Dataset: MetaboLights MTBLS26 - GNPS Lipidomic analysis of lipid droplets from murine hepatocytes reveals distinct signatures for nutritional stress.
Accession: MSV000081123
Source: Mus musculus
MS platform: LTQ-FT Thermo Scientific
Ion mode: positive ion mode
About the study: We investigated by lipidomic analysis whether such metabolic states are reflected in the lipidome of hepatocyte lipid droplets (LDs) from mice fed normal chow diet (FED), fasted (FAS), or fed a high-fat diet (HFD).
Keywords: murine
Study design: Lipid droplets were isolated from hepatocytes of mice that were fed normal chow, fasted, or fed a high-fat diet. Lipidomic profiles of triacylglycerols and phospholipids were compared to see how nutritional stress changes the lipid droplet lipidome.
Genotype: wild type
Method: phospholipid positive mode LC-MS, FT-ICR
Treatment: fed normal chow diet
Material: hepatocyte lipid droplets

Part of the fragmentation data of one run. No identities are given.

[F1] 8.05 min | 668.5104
strong (>30%): 369.2772 395.4109 549.5609 577.5825 650.4240
medium (5-30%): 181.1806 193.1635 195.1766 227.2539 273.0444 311.7385 325.3321 330.9724 341.0852 349.3761 363.0998 411.4096 465.2784 544.2378 559.4114 569.1912 583.0013 587.2805 605.1965 623.2711 638.2601 651.3385 656.1886

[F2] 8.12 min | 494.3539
strong (>30%): 349.1534 350.1725
medium (5-30%): 327.2086 328.2009

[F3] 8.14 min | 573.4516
strong (>30%): 299.0960 317.2666 555.4585
medium (5-30%): 161.0685 165.1506 173.1187 175.1008 191.0890 199.0891 213.2559 217.1439 239.1349 257.1557 275.1815 281.1992 325.2440 515.3757 525.2775 543.4298
weak (<5%): 177.1461 189.0659 211.1960 219.0854 231.1507 263.2498 313.2509 335.2473 556.3187

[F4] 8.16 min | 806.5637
strong (>30%): 788.4345
medium (5-30%): 464.2520 482.1914 524.0908 626.3994 665.5813 752.7814 771.6826
weak (<5%): 246.9472 264.3205 297.1306 431.0429 588.3055 706.1354 790.4186

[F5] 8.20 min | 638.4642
strong (>30%): 183.9554
medium (5-30%): 184.9914 363.2834 453.3422
weak (<5%): 186.0817 373.1854 381.1184 438.2474 603.4077 620.6888 621.3204

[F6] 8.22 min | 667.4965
strong (>30%): 239.1534 350.1385 363.2831 364.4357 394.3547 487.4262 576.3857 604.2538 609.6109 622.0567 649.1962
medium (5-30%): 227.1866 255.2326 289.0395 319.3203 347.1440 348.0325 375.1419 382.9076 467.4991 488.5548 552.0493 593.5820 599.0760 603.4027 607.4046 631.4152 649.7527

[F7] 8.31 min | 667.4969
strong (>30%): 239.1204 364.3123 367.3006 487.5240 505.3812 603.9574 609.3565 649.4573
medium (5-30%): 179.1419 199.2551 201.0934 227.1859 240.0033 326.1357 347.2689 348.8790 396.3311 478.3732 534.4543 590.3539 592.0528 593.4082 604.5901 607.7413 611.2512 621.5814 635.5884 637.4990

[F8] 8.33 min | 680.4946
strong (>30%): 381.2794 407.3419 409.4702 575.5518 617.4878 621.8744 662.2296
medium (5-30%): 255.2683 306.6765 317.0407 363.0896 383.4470 384.4084 396.2287 423.5072 453.0491 466.3157 467.0478 577.8376 585.2743 594.9918 603.5396 611.8196 622.4464 634.8239 636.0862 648.5317 649.5966

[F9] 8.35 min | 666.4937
strong (>30%): 239.0915 348.8814 363.3879 367.3170 486.4561 504.4563 603.2023 620.9168 648.4870 649.4668
medium (5-30%): 167.1830 179.0377 185.0953 265.0852 273.1933 283.3131 315.2825 329.1972 347.0765 369.4283 393.3564 395.1818 505.4418 575.4674 585.2820 589.5369 602.4409 621.4785

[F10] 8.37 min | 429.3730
strong (>30%): 164.9744 340.9684
medium (5-30%): 163.0006 175.1154 177.1010 190.9975 201.0062 205.0411 219.0190 401.3758 411.2896
weak (<5%): 137.0794 149.0924 173.0738 178.9928 187.1562 188.9974 203.1985 233.0630 275.2786 289.0977 303.2296 317.2414 331.2340 345.2570 358.6690 359.3876 373.3276

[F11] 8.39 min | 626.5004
strong (>30%): 264.2102 446.3040
medium (5-30%): 448.3923 464.2701 465.2820
weak (<5%): 327.1780 339.3632

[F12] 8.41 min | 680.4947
strong (>30%): 347.2565 381.3229 383.2560 407.3034 409.4015 453.3654 575.4922 635.6627 662.5089
medium (5-30%): 169.1312 221.0479 223.0828 227.1424 228.1308 348.0413 396.1335 398.0484 572.9604 589.3448 595.0492 604.0475 612.7273 617.5927 621.1818 634.7717 644.2730 658.3544 663.4116

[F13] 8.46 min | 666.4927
strong (>30%): 239.1058 348.9449 363.3850 367.2872 486.4803 504.5111 603.2795 621.2131 648.5511
medium (5-30%): 165.0917 179.0896 188.9149 203.0442 237.0084 287.2281 299.1657 329.2716 347.0663 369.3118 381.1559 393.2651 395.2288 505.4946 575.6211 585.3752 598.6278 602.4772 649.4070

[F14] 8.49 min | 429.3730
strong (>30%): 165.0174 340.9774
medium (5-30%): 149.0919 163.0243 175.0884 177.0837 191.0143 205.0125 219.0516 358.8760 401.2627 411.3169
weak (<5%): 137.0963 173.0828 179.0087 189.0622 201.1549 203.1413 215.0435 233.1734 247.1138 289.2018 303.2861 317.2730 331.2267 345.3032 373.2307 383.3248

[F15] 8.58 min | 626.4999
strong (>30%): 264.2145 446.2867
medium (5-30%): 339.3066 448.3826 464.3232
weak (<5%): 465.4120

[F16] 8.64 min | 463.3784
strong (>30%): 263.1348 319.1909 445.3175
medium (5-30%): 107.0481 109.1021 119.0781 121.1234 123.0158 127.0772 133.1075 135.0064 137.0449 147.1458 149.1354 161.0589 163.1637 171.0556 175.0533 177.0958 189.1153 201.0390 235.2553 245.2568 301.2744 389.3043 403.3774 417.4094 427.3979

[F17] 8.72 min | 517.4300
strong (>30%): 328.2794 355.2494 356.3314
medium (5-30%): 327.1732 499.2672
weak (<5%): 261.0414 380.9062 449.1258 473.2858 475.3117 500.0416

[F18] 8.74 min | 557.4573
strong (>30%): 283.0715 539.3657
medium (5-30%): 137.0851 190.9817 227.1764 301.2174
weak (<5%): 177.1210 199.1391 205.1015 213.2663 259.2349 488.9531 540.0598

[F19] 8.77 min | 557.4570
strong (>30%): 283.1384 539.3875
medium (5-30%): 137.0336 177.0256 191.1030 301.1454
weak (<5%): 173.1077 185.2069 205.1384 209.1120 213.1766 223.1177 227.0526 241.1281 255.0737 259.2246 265.1932 319.2625 538.7998

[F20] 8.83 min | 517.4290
strong (>30%): 327.2096 328.3218 355.1282 356.2142
medium (5-30%): 470.9707 499.2382 499.7508
weak (<5%): 221.0828 471.7201 485.1817

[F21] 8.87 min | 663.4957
strong (>30%): 595.5347 607.4079 618.2923 645.3089
medium (5-30%): 177.0460 227.0909 255.3200 292.0909 301.1414 319.1328 331.0370 389.7273 397.2311 465.3173 492.1414 519.4489 551.0909 551.6367 568.2728 587.3194 600.3268 600.9948 605.3242 616.9581 620.4546 628.4546 631.3636 646.0522

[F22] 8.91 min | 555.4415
strong (>30%): 281.1037 299.1147 537.3399
medium (5-30%): 190.9962 211.0683 219.1736 225.1023 229.2392 239.2251 257.0911 271.2332 283.1281 317.1157 510.3735
weak (<5%): 135.0837 171.1306 174.9931 183.1278 187.0347 189.0848 203.2177 213.0932 217.0685 227.1827 301.1891 327.3584 509.5131 536.6780

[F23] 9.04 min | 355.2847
strong (>30%): 94.9409 126.9554 154.9870 266.9104
medium (5-30%): 99.0345 108.9895 137.0421 281.1763 284.8923 337.2253
weak (<5%): 80.9777 85.0696 239.0476 263.1659 336.6933 339.0817

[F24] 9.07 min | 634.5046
strong (>30%): 255.1498 315.1476 571.2422 589.2694
medium (5-30%): 163.1472 165.0611 175.1404 197.1001 221.2280 229.0591 273.1620 297.2288 333.1004 588.2231 616.2955 617.3135
weak (<5%): 157.0878 177.0424 193.1330 195.1080 199.2252 203.1794 237.2270 247.1521 257.1805 305.1328 426.4925 625.1172

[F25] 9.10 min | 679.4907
strong (>30%): 611.5966 661.2908 662.2373
medium (5-30%): 278.3177 334.9542 363.4068 405.3445 423.2806 466.2322 482.3203 494.2304 528.8677 548.1397 553.8589 573.4130 577.0451 615.3164 616.4941 647.4286 651.4068 653.4135
weak (<5%): 166.0909 315.3636 347.2727 574.1818 601.6364 621.0909 646.7273

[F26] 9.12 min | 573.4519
strong (>30%): 299.1149 317.1424 555.3553
medium (5-30%): 152.9264 175.1145 177.0533 191.2144 199.1283 217.0583 219.1414 231.2095 257.1576 275.0892 281.2070 554.8013
weak (<5%): 135.0928 145.1166 165.1212 173.0708 221.1399 223.0709 229.1990 239.1676 247.0691 271.1331 313.2945 325.2924 525.4539

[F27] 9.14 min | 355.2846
strong (>30%): 94.9533 126.9425 154.9515 266.9130
medium (5-30%): 98.9270 109.0517 136.9974 337.0903
weak (<5%): 81.0537 85.0484 239.1029 245.1512 268.0001 281.1005 284.8571

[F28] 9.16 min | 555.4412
strong (>30%): 281.1964 299.0919 537.3687
medium (5-30%): 159.0662 191.1616 197.2182 239.2338 257.1502 283.2341 301.2650 317.2775 363.3628
weak (<5%): 169.0997 177.1178 183.0963 185.1275 195.0455 199.1566 203.2063 211.1863 213.2032 219.1635 225.1971 227.1313 229.2000 253.1864 263.0675 538.2327

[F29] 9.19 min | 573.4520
strong (>30%): 299.1169 317.1248 555.3472
medium (5-30%): 135.0703 147.0774 161.0977 163.1185 165.1364 171.1163 173.2259 174.9817 177.1265 191.1094 199.1674 213.1509 217.0544 219.0368 231.1557 239.1446 257.1788 271.2114 275.1284 281.1504 335.2711 473.4202 537.3502
weak (<5%): 153.0359 181.0007

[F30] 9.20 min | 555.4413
strong (>30%): 281.0906 299.1002 537.3717
medium (5-30%): 177.1521 191.0113 213.1326 219.1051 229.1691 239.1960 257.2239 263.1558 283.1058 301.2422 317.2051
weak (<5%): 145.1087 159.1959 173.1195 183.0487 197.1232 199.0546 203.1830 211.1925 225.0475 243.2494 253.2224 271.2146 363.3319 510.0633

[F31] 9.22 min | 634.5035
strong (>30%): 255.1143 315.0791 571.2898 589.2521
medium (5-30%): 157.0754 162.9810 165.1567 175.1274 181.1671 194.9861 197.1391 211.0780 219.0954 229.0719 237.2663 273.1659 297.2842 333.2773 553.4232 617.4570
weak (<5%): 168.9333 177.0107 193.1842 207.2316 221.1862 247.0363 588.5322 599.4614

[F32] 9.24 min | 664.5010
strong (>30%): 227.1305 619.1455 647.3661
medium (5-30%): 265.1380 391.2774 595.8755 601.1854 608.2875 628.2187 646.7157
weak (<5%): 173.0441 199.1341 255.3123 281.3082 299.1378 339.3648 345.1372 407.3129 408.0461 446.9579 465.4992 522.5789 535.0528 555.4951 576.4987 582.1480 622.0459 632.4112

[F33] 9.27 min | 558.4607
strong (>30%): 540.3636
medium (5-30%): 137.0515 191.1259 283.1836 284.1258 301.1293 302.2077
weak (<5%): 138.0874 177.0842 192.1281 205.0806 206.1671 213.1297 242.2180 256.2689 285.1909 439.4490 539.8013

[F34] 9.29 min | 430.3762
strong (>30%): 164.9910 165.9970 341.9440
medium (5-30%): 137.0945 163.1007 164.0831 175.0264 191.0912 205.1222 206.0572 219.1366 220.1360 311.3163 340.8993 402.2697 412.2205
weak (<5%): 149.1540 177.0970 192.1231 201.0828 216.1709 233.1339 234.1802 276.2283 290.2095 304.1675 359.6974 374.3679

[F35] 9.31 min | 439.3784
strong (>30%): 109.0301 123.0612 127.0528 239.1371
medium (5-30%): 111.0982 125.0688 137.0910 151.0553 165.0764 221.2398 347.3382 370.8091 392.7475 421.3927
weak (<5%): 183.0511 257.1400 285.3152 313.2179 327.2254 350.9079 365.4014 381.1413 420.8430 422.1898

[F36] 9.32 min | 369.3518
strong (>30%): 135.0439 147.0146 149.1225 161.0180 175.0600 189.0768 203.1014 215.1326 229.2078 233.1227 243.1218 257.2128 259.2663 273.2338 287.3055
medium (5-30%): 95.0767 109.0799 163.1746 201.1853 205.2213 217.1127 219.1664 245.1830 247.2232 280.9797 313.2188 327.1574 351.2025

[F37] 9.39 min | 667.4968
strong (>30%): 165.0528 239.1821 283.3367 364.2086 367.3223 411.1794 604.5367 622.2135 649.5838
medium (5-30%): 163.0348 187.2345 214.0540 232.0957 240.2402 316.1787 326.1386 363.2841 366.1115 382.3105 473.4131 540.8141 576.7221 583.2003 587.1290 599.4133 600.0954 603.8209 621.5452

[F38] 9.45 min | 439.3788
strong (>30%): 108.9595 123.0662 127.0137 239.0230
medium (5-30%): 111.0875 125.0027 137.0567 151.1098 165.1230 221.2385 370.9028 421.3612
weak (<5%): 139.1438 302.9449 311.1729 313.3000 327.3540 341.0047 365.1734 420.8227 422.2744

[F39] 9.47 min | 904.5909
strong (>30%): 287.0235 599.5107
medium (5-30%): 255.2675 313.3555 485.7779 603.5389 604.5059 605.3909 660.7226 719.5317 817.5334 844.4117 859.2801 886.9683
weak (<5%): 327.2366 415.3241 454.2727 611.0387 621.5928 625.5034 629.5020 768.3266 790.5894 868.5042 869.2200

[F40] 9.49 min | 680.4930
strong (>30%): 381.2643 383.4030 395.1836 407.3763 575.5060 617.2733 662.2867 663.1538
medium (5-30%): 157.0553 199.1918 242.2279 255.1392 284.1452 355.0422 409.4490 431.1320 445.1371 549.4897 570.4128 595.2314 601.5012 612.5981 616.1323 619.9548 622.0537 635.1441 638.1818 645.7745

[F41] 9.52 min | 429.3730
strong (>30%): 164.9972
medium (5-30%): 149.0187 163.0073 175.0426 191.0228 205.0309 219.0384 340.9616 401.2772 411.2581
weak (<5%): 136.9731 177.0954 179.0153 187.0551 189.0305 201.1094 203.1787 215.0975 233.1032 261.1748 289.2175 303.2568 317.2191 345.2881 359.2935 373.3587 383.3857 385.3492

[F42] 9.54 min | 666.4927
strong (>30%): 239.1346 367.3223 621.1047 648.4764
medium (5-30%): 179.1292 220.9105 267.1235 269.1031 281.1447 283.1753 285.2329 299.0504 333.1657 347.2054 355.3692 369.4082 381.2304 391.2932 393.3458 395.3018 405.3137 449.2590 569.5551 575.5972 589.4250 613.4437 617.2950 649.3907

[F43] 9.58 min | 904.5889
strong (>30%): 287.0706 599.3463 604.6534
medium (5-30%): 255.3134 288.0032 313.1833 451.1331 603.4450 719.2926 817.5786 828.4031 836.2799 846.5050 859.3260 861.5837 886.7620 892.4185
weak (<5%): 281.3142 388.3123 421.2371 520.2308 841.0434 868.9091

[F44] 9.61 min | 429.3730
strong (>30%): 164.9939
medium (5-30%): 163.0113 174.9753 191.0078 205.0173 219.0544 340.9910 401.3118 411.3172
weak (<5%): 137.0075 149.0458 177.0961 179.1007 189.0654 201.0408 203.1229 215.1188 233.0453 247.1688 261.1081 289.1898 303.2168 317.2450 331.1704 345.2767 358.6755 373.2085

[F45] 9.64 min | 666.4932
strong (>30%): 239.1376 391.4217 620.7695 621.4951 648.4014 649.3699
medium (5-30%): 165.0488 207.0617 209.2648 227.2450 237.2762 299.2494 325.3380 347.1930 355.1485 362.2674 363.2139 367.3113 369.4352 381.1870 393.2474 421.4670 569.6954 575.4817 581.7968 598.3063 603.5026 608.4274

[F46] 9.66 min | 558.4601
strong (>30%): 540.3412
medium (5-30%): 137.0677 283.1412 284.1743 301.2195 302.1346
weak (<5%): 138.1129 159.0373 191.1003 192.1291 205.0720 213.1918 227.1352 285.1870

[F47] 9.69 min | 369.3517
strong (>30%): 135.0143 146.9763 149.0263 161.0314 175.0477 189.0608 203.1015 215.1604 217.2276 229.1391 233.1712 243.1099 257.1516 259.1799 273.1765 287.1575
medium (5-30%): 109.0855 120.9755 163.0643 179.0962 201.0889 205.0828 219.2109 245.1165 247.2240 285.3304 313.2061 327.1020

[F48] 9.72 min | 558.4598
strong (>30%): 540.3334
medium (5-30%): 137.0958 283.1018 284.1175 301.2489 302.2560
weak (<5%): 138.0037 185.1339 191.1275 192.1308 205.0829 206.1813

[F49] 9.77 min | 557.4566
strong (>30%): 283.1247 539.3585
medium (5-30%): 136.9876 191.0543 301.1499
weak (<5%): 159.0481 171.1969 177.2006 185.1378 205.0288 213.1944 225.0363 227.1392 241.2601

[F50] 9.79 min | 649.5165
strong (>30%): 184.0763 331.1394 587.3227 605.4254
medium (5-30%): 165.0592 185.1088 191.0314 192.9920 207.1401 211.0445 219.0959 227.1724 237.1605 239.1978 245.2378 299.2198 313.1956 325.3250 339.2973 363.2898 364.3714 555.4894 573.4227 582.4704 604.8231 618.2726 631.6386 632.3954

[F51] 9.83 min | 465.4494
strong (>30%): 264.2396 265.2198 447.3112
medium (5-30%): 282.1886 283.3232 435.2575 446.3696
weak (<5%): 126.9623 135.1060 200.1215 201.1749 247.2108
